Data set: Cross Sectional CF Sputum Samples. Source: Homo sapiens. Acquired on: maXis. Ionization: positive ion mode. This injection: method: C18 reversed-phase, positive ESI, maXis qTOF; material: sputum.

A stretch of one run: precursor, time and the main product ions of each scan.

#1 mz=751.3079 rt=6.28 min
Peak m/z;intensity
131.047;0.114
184.075;0.119
187.211;0.104
242.142;0.113
280.196;0.107
287.160;0.098
302.239;0.098
335.264;0.096
337.101;0.502
338.107;0.295
347.128;0.098
361.274;0.224
437.191;1.000
438.197;0.183
439.182;0.198
513.138;0.098
556.209;0.104
665.273;0.104

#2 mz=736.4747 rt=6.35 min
Peak m/z;intensity
142.939;0.034
184.075;0.148
185.079;0.043
186.076;0.038
263.066;0.041
319.337;0.037
322.269;0.054
323.269;0.052
325.147;0.031
427.709;0.039
437.192;1.000
438.197;0.406
438.349;0.049
439.196;0.068
442.080;0.033
489.189;0.035
514.121;0.036
554.070;0.033

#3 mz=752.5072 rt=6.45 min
Peak m/z;intensity
165.838;0.074
184.074;0.116
249.938;0.069
264.277;0.067
323.161;0.074
337.103;0.184
338.112;0.094
338.301;0.643
339.306;0.226
339.343;0.075
340.307;0.077
437.194;1.000
438.199;0.287
439.171;0.068
458.245;0.074
520.238;0.068
522.249;0.070
709.138;0.075

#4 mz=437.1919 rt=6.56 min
Peak m/z;intensity
87.045;0.184
120.084;0.129
135.003;0.103
140.066;0.132
172.963;0.134
181.040;0.123
190.073;0.096
194.126;0.118
196.975;0.169
198.998;0.123
256.989;0.136
303.126;0.101
304.168;0.191
305.126;0.127
323.174;0.114
386.822;0.140
419.164;0.096
437.194;1.000

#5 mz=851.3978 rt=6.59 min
Peak m/z;intensity
104.104;0.036
128.870;0.039
132.103;0.044
309.139;0.038
342.363;0.036
369.454;0.040
380.064;0.038
414.189;0.043
437.191;1.000
438.198;0.298
439.188;0.095
459.247;0.060
460.276;0.037
484.259;0.046
518.322;0.105
519.320;0.040
621.710;0.044
807.996;0.037

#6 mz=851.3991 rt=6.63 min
Peak m/z;intensity
86.096;0.113
104.109;0.128
118.092;0.107
184.068;0.166
185.073;0.113
186.068;0.109
189.058;0.123
233.176;0.111
339.288;0.138
371.042;0.113
413.235;0.099
437.195;1.000
438.197;0.362
439.191;0.142
459.240;0.229
518.319;0.789
545.503;0.101
807.984;0.159

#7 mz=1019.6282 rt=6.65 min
Peak m/z;intensity
184.073;1.000
244.123;0.129
420.240;0.100
453.355;0.114
496.340;0.831
496.403;0.109
497.343;0.336
498.242;0.182
518.316;0.227
519.329;0.230
520.326;0.100
546.269;0.218
547.297;0.104
568.263;0.330
569.246;0.157
569.327;0.105
872.234;0.112
959.362;0.123

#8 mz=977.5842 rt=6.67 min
Peak m/z;intensity
104.103;0.123
221.079;0.116
260.048;0.123
284.992;0.119
313.273;0.251
314.277;0.171
339.288;0.230
340.299;0.159
396.275;0.118
436.280;0.193
454.290;1.000
454.376;0.109
455.302;0.381
456.299;0.137
476.278;0.205
513.747;0.114
526.284;0.168
694.183;0.111

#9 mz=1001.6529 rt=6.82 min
Peak m/z;intensity
121.991;0.168
129.100;0.176
155.013;0.147
184.071;0.880
260.047;0.149
339.288;0.216
344.142;0.154
462.389;0.147
480.303;1.000
481.303;0.305
502.283;0.209
518.316;0.195
522.354;0.776
523.359;0.500
524.269;0.387
544.338;0.228
546.287;0.171
630.214;0.147

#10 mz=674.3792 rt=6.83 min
Peak m/z;intensity
184.075;0.079
211.131;0.217
283.019;0.082
315.105;0.427
333.118;0.099
357.184;0.146
358.189;0.069
381.261;1.000
382.259;0.147
383.262;0.080
407.176;0.073
485.230;0.078
503.242;0.265
504.242;0.134
505.247;0.074
527.317;0.283
528.319;0.177
674.383;0.796

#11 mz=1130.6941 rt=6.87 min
Peak m/z;intensity
104.110;0.078
216.062;0.073
313.287;0.092
339.289;0.232
406.445;0.076
462.293;0.223
480.304;1.000
481.308;0.373
481.467;0.077
482.261;0.136
482.306;0.123
482.361;0.163
483.252;0.109
493.374;0.077
522.349;0.073
526.289;0.073
544.334;0.253
690.337;0.073

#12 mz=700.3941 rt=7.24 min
Peak m/z;intensity
135.116;0.131
183.967;0.127
184.072;1.000
211.131;0.248
239.237;0.139
286.238;0.121
304.955;0.131
315.011;0.145
315.109;0.139
337.270;0.133
339.288;0.127
381.208;0.127
407.274;0.503
468.931;0.133
503.243;0.354
504.262;0.174
553.059;0.131
700.400;0.390
